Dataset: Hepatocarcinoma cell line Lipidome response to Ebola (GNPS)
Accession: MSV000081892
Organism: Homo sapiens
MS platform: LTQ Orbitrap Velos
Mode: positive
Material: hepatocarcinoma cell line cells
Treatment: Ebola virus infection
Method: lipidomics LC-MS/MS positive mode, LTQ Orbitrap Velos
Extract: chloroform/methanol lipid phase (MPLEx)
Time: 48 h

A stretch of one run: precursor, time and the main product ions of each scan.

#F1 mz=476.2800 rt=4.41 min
99.0281 61
113.0114 108
123.1342 114
157.1310 70
346.2583 204
399.2092 94
441.2246 181
457.3101 107
458.4529 219
459.2970 999

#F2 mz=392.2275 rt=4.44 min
111.0732 177
113.0095 282
149.0557 161
157.1454 225
329.2532 147
332.1329 128
357.2224 352
373.3513 182
374.2835 941
375.1661 999

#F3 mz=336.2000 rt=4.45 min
97.1206 133
115.1501 91
123.0280 103
222.2320 157
276.2202 85
278.2652 133
294.1518 88
300.3593 121
318.2303 999
319.1920 361

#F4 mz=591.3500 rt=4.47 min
287.2154 96
461.2496 388
493.1727 127
517.2723 102
529.4908 108
531.2642 302
533.3774 229
556.3235 184
573.3022 999
574.3403 479

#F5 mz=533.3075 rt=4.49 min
343.2037 145
403.2119 318
473.3437 305
475.3029 201
498.3920 192
514.5371 124
515.4055 999
516.3536 442
521.7095 117
524.9966 529

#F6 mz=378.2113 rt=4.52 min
99.0892 647
111.1394 370
113.0641 582
115.1379 624
141.1663 307
142.0735 273
231.2037 190
248.2380 514
360.3137 999
361.2563 845

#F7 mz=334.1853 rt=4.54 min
97.0841 354
99.1062 238
101.0997 309
113.0887 289
149.1091 272
169.0925 363
171.0670 263
299.1992 255
316.2457 999
317.1788 919

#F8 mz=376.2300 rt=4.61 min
97.0266 181
99.0538 423
113.0113 131
157.0631 520
169.1971 132
299.1577 102
341.1702 353
357.3556 108
358.4156 367
359.2167 999

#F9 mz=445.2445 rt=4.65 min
371.2166 114
385.0732 197
399.2741 178
409.2656 129
410.2216 130
427.1711 999
428.1996 564
429.0834 302
436.7833 302
445.2448 193

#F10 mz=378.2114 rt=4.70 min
99.0441 683
111.0585 353
113.1002 498
115.0900 805
123.1426 351
141.1175 371
157.1547 495
248.2054 433
360.1852 999
361.2149 778

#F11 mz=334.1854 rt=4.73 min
99.0983 167
101.0992 338
109.0690 200
113.1219 215
149.0892 163
167.1814 194
169.0685 315
171.1323 143
316.2256 532
317.2540 999

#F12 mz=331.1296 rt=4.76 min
101.0780 32
175.0292 614
181.0813 63
227.0295 79
231.0744 398
271.2210 49
275.0721 999
285.3078 31
313.2420 270
314.2133 82
